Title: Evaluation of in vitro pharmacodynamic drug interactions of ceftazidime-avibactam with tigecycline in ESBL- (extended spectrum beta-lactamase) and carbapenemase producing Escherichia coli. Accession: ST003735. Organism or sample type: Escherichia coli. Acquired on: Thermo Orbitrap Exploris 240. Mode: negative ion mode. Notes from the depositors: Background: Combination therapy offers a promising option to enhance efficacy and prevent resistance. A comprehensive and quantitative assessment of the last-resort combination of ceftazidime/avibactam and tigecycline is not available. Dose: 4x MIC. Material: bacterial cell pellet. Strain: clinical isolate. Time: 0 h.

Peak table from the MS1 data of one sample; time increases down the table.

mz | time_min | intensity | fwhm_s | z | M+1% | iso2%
253.121 | 0.44 | 7.8e4 | 4 | - | - | -
121.030 | 0.45 | 8.3e4 | 6 | - | - | -
136.863 | 0.48 | 1.1e5 | 5 | - | - | -
107.036 | 0.50 | 1.7e6 | 4 | 1 | 3 | -
91.030 | 0.50 | 1.5e6 | 4 | - | - | -
145.052 | 0.50 | 1.3e6 | 4 | 1 | 6 | -
124.052 | 0.50 | 9.5e5 | 4 | - | - | -
92.025 | 0.50 | 8.7e5 | 4 | 1 | 3 | -
68.014 | 0.50 | 7.7e5 | 2 | - | - | -
131.036 | 0.50 | 6.6e5 | 3 | 1 | 6 | -
65.999 | 0.50 | 4.4e5 | 4 | - | - | -
134.036 | 0.50 | 3.5e5 | 4 | - | - | -
116.026 | 0.50 | 2.9e5 | 4 | - | - | -
96.057 | 0.50 | 2.9e5 | 4 | - | - | -
104.026 | 0.50 | 2.8e5 | 4 | - | - | -
149.047 | 0.50 | 1.7e5 | 4 | - | - | -
134.060 | 0.50 | 1.4e5 | 7 | - | - | -
142.041 | 0.50 | 1.0e5 | 13 | - | - | -
89.015 | 0.50 | 9.9e4 | 6 | - | - | -
117.021 | 0.50 | 9.2e4 | 4 | - | - | -
139.051 | 0.50 | 8.7e4 | 4 | - | - | -
119.036 | 0.50 | 8.6e4 | 4 | - | - | -
90.010 | 0.51 | 5.4e5 | 3 | - | - | -
79.030 | 0.51 | 2.4e5 | 4 | - | - | -
99.020 | 0.51 | 2.2e5 | 3 | - | - | -
69.009 | 0.51 | 2.0e5 | 4 | - | - | -
135.020 | 0.51 | 1.4e5 | 4 | - | - | -
120.020 | 0.51 | 1.2e5 | 3 | - | - | -
68.014 | 0.53 | 7.2e5 | 2 | - | - | -
108.020 | 0.53 | 2.3e5 | 4 | - | - | -
143.036 | 0.53 | 9.0e4 | 6 | - | - | -
106.056 | 0.53 | 8.9e4 | 6 | - | - | -
61.018 | 0.54 | 2.1e6 | 4 | - | - | -
121.030 | 0.55 | 8.4e4 | 4 | - | - | -
155.002 | 0.59 | 8.2e5 | 19 | - | - | -
194.906 | 0.60 | 1.9e6 | 7 | - | - | -
61.018 | 0.61 | 1.9e6 | 3 | - | - | -
115.051 | 0.65 | 9.5e4 | 2 | - | - | -
225.090 | 0.66 | 3.6e5 | 3 | - | - | -
185.083 | 0.66 | 2.7e5 | 2 | - | - | -
485.069 | 0.66 | 9.2e4 | 2 | - | - | -
109.041 | 0.68 | 1.7e6 | 6 | - | - | -
107.036 | 0.68 | 1.6e6 | 5 | - | - | -
145.052 | 0.68 | 1.5e6 | 2 | - | - | -
651.604 | 0.68 | 1.5e6 | 4 | 1 | 40 | 20
91.030 | 0.68 | 1.4e6 | 5 | - | - | -
132.057 | 0.68 | 1.2e6 | 3 | - | - | -
124.052 | 0.68 | 1.2e6 | 3 | - | - | -
130.041 | 0.68 | 1.0e6 | 2 | - | - | -
683.540 | 0.68 | 9.5e5 | 4 | 1 | 43 | -
133.052 | 0.68 | 8.8e5 | 3 | - | - | -
171.068 | 0.68 | 8.8e5 | 5 | - | - | -
120.057 | 0.68 | 8.6e5 | 5 | - | - | -
157.052 | 0.68 | 7.8e5 | 4 | - | - | -
70.838 | 0.68 | 7.6e5 | 3 | - | - | -
159.068 | 0.68 | 7.5e5 | 5 | - | - | -
186.079 | 0.68 | 7.2e5 | 5 | - | - | -
118.041 | 0.68 | 7.1e5 | 5 | - | - | -
163.063 | 0.68 | 5.9e5 | 5 | - | - | -
123.057 | 0.68 | 5.4e5 | 5 | - | - | -
198.079 | 0.68 | 5.3e5 | 4 | - | - | -
121.052 | 0.68 | 5.0e5 | 4 | - | - | -
134.036 | 0.68 | 4.5e5 | 5 | - | - | -
726.558 | 0.68 | 4.2e5 | 4 | - | - | -
144.057 | 0.68 | 4.1e5 | 4 | - | - | -
172.063 | 0.68 | 4.0e5 | 5 | - | - | -
489.278 | 0.68 | 4.0e5 | 4 | - | - | -
213.090 | 0.68 | 3.9e5 | 4 | - | - | -
175.063 | 0.68 | 3.8e5 | 3 | - | - | -
136.052 | 0.68 | 3.6e5 | 6 | - | - | -
314.078 | 0.68 | 3.5e5 | 6 | - | - | -
173.083 | 0.68 | 3.4e5 | 6 | - | - | -
200.094 | 0.68 | 3.2e5 | 2 | - | - | -
66.172 | 0.68 | 3.1e5 | 3 | - | - | -
107.025 | 0.68 | 3.0e5 | 4 | - | - | -
210.079 | 0.68 | 2.7e5 | 4 | - | - | -
70.949 | 0.68 | 2.6e5 | 2 | - | - | -
177.078 | 0.68 | 2.6e5 | 4 | - | - | -
184.063 | 0.68 | 2.6e5 | 4 | - | - | -
183.068 | 0.68 | 2.5e5 | 4 | - | - | -
212.094 | 0.68 | 2.4e5 | 3 | - | - | -
190.073 | 0.68 | 2.3e5 | 2 | - | - | -
156.057 | 0.68 | 2.2e5 | 2 | - | - | -
196.063 | 0.68 | 2.1e5 | 5 | - | - | -
205.073 | 0.68 | 2.0e5 | 4 | - | - | -
725.551 | 0.68 | 2.0e5 | 4 | - | - | -
237.090 | 0.68 | 1.8e5 | 2 | - | - | -
598.517 | 0.68 | 1.7e5 | 4 | - | - | -
626.547 | 0.68 | 1.7e5 | 6 | - | - | -
673.511 | 0.68 | 1.7e5 | 3 | - | - | -
161.047 | 0.68 | 1.6e5 | 5 | - | - | -
160.052 | 0.68 | 1.3e5 | 4 | - | - | -
158.072 | 0.68 | 1.3e5 | 2 | - | - | -
251.105 | 0.68 | 1.2e5 | 2 | - | - | -
214.074 | 0.68 | 1.1e5 | 4 | - | - | -
165.041 | 0.69 | 2.0e6 | 6 | - | - | -
313.079 | 0.69 | 1.6e6 | 6 | - | - | -
366.338 | 0.69 | 1.3e6 | 4 | 1 | 22 | -
701.530 | 0.69 | 1.1e6 | 3 | 1 | 46 | -
581.526 | 0.69 | 1.1e6 | 4 | 1 | 33 | -
131.036 | 0.69 | 1.0e6 | 4 | - | - | -
92.025 | 0.69 | 9.6e5 | 4 | - | - | -
294.179 | 0.69 | 9.2e5 | 5 | - | - | -
567.511 | 0.69 | 9.1e5 | 4 | 1 | 44 | 40
67.030 | 0.69 | 8.5e5 | 4 | - | - | -
727.566 | 0.69 | 7.5e5 | 3 | 1 | 51 | -
90.010 | 0.69 | 7.4e5 | 4 | - | - | -
68.014 | 0.69 | 7.4e5 | 9 | - | - | -
609.557 | 0.69 | 7.1e5 | 4 | 1 | 40 | 26
569.472 | 0.69 | 6.8e5 | 4 | 1 | 40 | -
147.068 | 0.69 | 6.0e5 | 4 | - | - | -
65.999 | 0.69 | 5.9e5 | 4 | - | - | -
625.505 | 0.69 | 5.7e5 | 4 | 1 | 42 | -
82.030 | 0.69 | 5.3e5 | 9 | - | - | -
110.036 | 0.69 | 4.9e5 | 5 | - | - | -
66.010 | 0.69 | 4.9e5 | 9 | - | - | -
471.442 | 0.69 | 4.5e5 | 4 | - | - | -
116.026 | 0.69 | 4.3e5 | 4 | - | - | -
104.026 | 0.69 | 4.2e5 | 4 | - | - | -
97.041 | 0.69 | 4.0e5 | 6 | - | - | -
236.106 | 0.69 | 3.9e5 | 5 | - | - | -
134.073 | 0.69 | 3.9e5 | 5 | - | - | -
401.364 | 0.69 | 3.8e5 | 3 | - | - | -
79.030 | 0.69 | 3.8e5 | 4 | - | - | -
122.036 | 0.69 | 3.8e5 | 7 | - | - | -
108.020 | 0.69 | 3.7e5 | 3 | - | - | -
95.025 | 0.69 | 3.6e5 | 6 | - | - | -
705.597 | 0.69 | 3.5e5 | 4 | 1 | 55 | -
651.520 | 0.69 | 3.5e5 | 3 | - | - | -
571.497 | 0.69 | 3.5e5 | 6 | - | - | -
513.489 | 0.69 | 3.5e5 | 4 | - | - | -
146.072 | 0.69 | 3.3e5 | 4 | - | - | -
161.083 | 0.69 | 3.2e5 | 5 | - | - | -
555.536 | 0.69 | 3.2e5 | 4 | - | - | -
352.323 | 0.69 | 3.2e5 | 4 | - | - | -
96.057 | 0.69 | 3.1e5 | 4 | - | - | -
297.047 | 0.69 | 3.0e5 | 8 | - | - | -
69.010 | 0.69 | 3.0e5 | 3 | - | - | -
149.047 | 0.69 | 2.9e5 | 3 | - | - | -
653.534 | 0.69 | 2.8e5 | 4 | - | - | -
527.468 | 0.69 | 2.8e5 | 4 | - | - | -
443.411 | 0.69 | 2.7e5 | 3 | - | - | -
108.057 | 0.69 | 2.5e5 | 5 | - | - | -
477.468 | 0.69 | 2.3e5 | 3 | - | - | -
539.479 | 0.69 | 2.3e5 | 3 | - | - | -
485.458 | 0.69 | 2.3e5 | 3 | - | - | -
134.060 | 0.69 | 2.3e5 | 4 | - | - | -
107.038 | 0.69 | 2.3e5 | 3 | - | - | -
315.076 | 0.69 | 2.2e5 | 5 | - | - | -
543.464 | 0.69 | 2.2e5 | 2 | - | - | -
527.504 | 0.69 | 2.2e5 | 3 | - | - | -
81.046 | 0.69 | 2.2e5 | 5 | - | - | -
597.582 | 0.69 | 2.1e5 | 3 | - | - | -
149.010 | 0.69 | 2.0e5 | 3 | - | - | -
444.370 | 0.69 | 1.9e5 | 4 | - | - | -
585.510 | 0.69 | 1.9e5 | 3 | - | - | -
513.453 | 0.69 | 1.8e5 | 3 | - | - | -
121.041 | 0.69 | 1.8e5 | 4 | - | - | -
187.063 | 0.69 | 1.7e5 | 4 | - | - | -
483.442 | 0.69 | 1.6e5 | 3 | - | - | -
501.453 | 0.69 | 1.4e5 | 3 | - | - | -
639.629 | 0.69 | 1.4e5 | 3 | - | - | -
563.552 | 0.69 | 1.0e5 | 2 | - | - | -
423.421 | 0.70 | 2.0e6 | 4 | 1 | 27 | -
535.546 | 0.70 | 1.8e6 | 3 | 1 | 34 | -
491.483 | 0.70 | 1.6e6 | 4 | 1 | 29 | -
449.437 | 0.70 | 1.5e6 | 4 | 1 | 37 | -
465.468 | 0.70 | 1.5e6 | 4 | 1 | 40 | -
396.219 | 0.70 | 1.5e6 | 5 | 1 | 24 | -
403.236 | 0.70 | 1.4e6 | 4 | 1 | 23 | -
353.343 | 0.70 | 1.3e6 | 6 | 1 | 21 | -
310.275 | 0.70 | 1.3e6 | 4 | - | - | -
428.375 | 0.70 | 1.3e6 | 4 | 1 | 24 | -
507.515 | 0.70 | 1.1e6 | 4 | 1 | 43 | -
577.593 | 0.70 | 1.1e6 | 3 | 1 | 38 | -
549.561 | 0.70 | 8.4e5 | 4 | 1 | 38 | -
351.233 | 0.70 | 8.2e5 | 4 | - | - | -
395.390 | 0.70 | 8.1e5 | 4 | 1 | 36 | -
533.530 | 0.70 | 8.0e5 | 4 | 1 | 42 | 16
619.640 | 0.70 | 6.5e5 | 3 | - | - | -
393.374 | 0.70 | 6.5e5 | 4 | - | - | -
575.577 | 0.70 | 5.9e5 | 4 | 1 | 46 | -
379.359 | 0.70 | 5.4e5 | 3 | - | - | -
437.437 | 0.70 | 4.7e5 | 4 | - | - | -
435.421 | 0.70 | 4.7e5 | 4 | - | - | -
485.421 | 0.70 | 4.6e5 | 3 | - | - | -
591.608 | 0.70 | 4.5e5 | 4 | 1 | 49 | -
423.385 | 0.70 | 4.4e5 | 6 | - | - | -
338.307 | 0.70 | 4.2e5 | 3 | - | - | -
412.380 | 0.70 | 4.1e5 | 4 | - | - | -
387.349 | 0.70 | 3.9e5 | 3 | - | - | -
223.134 | 0.70 | 3.8e5 | 6 | - | - | -
414.359 | 0.70 | 3.7e5 | 4 | - | - | -
443.375 | 0.70 | 3.7e5 | 4 | - | - | -
384.349 | 0.70 | 3.7e5 | 3 | - | - | -
296.259 | 0.70 | 3.7e5 | 5 | - | - | -
313.286 | 0.70 | 3.7e5 | 2 | - | - | -
429.395 | 0.70 | 3.7e5 | 4 | - | - | -
507.478 | 0.70 | 3.6e5 | 4 | - | - | -
465.432 | 0.70 | 3.6e5 | 6 | - | - | -
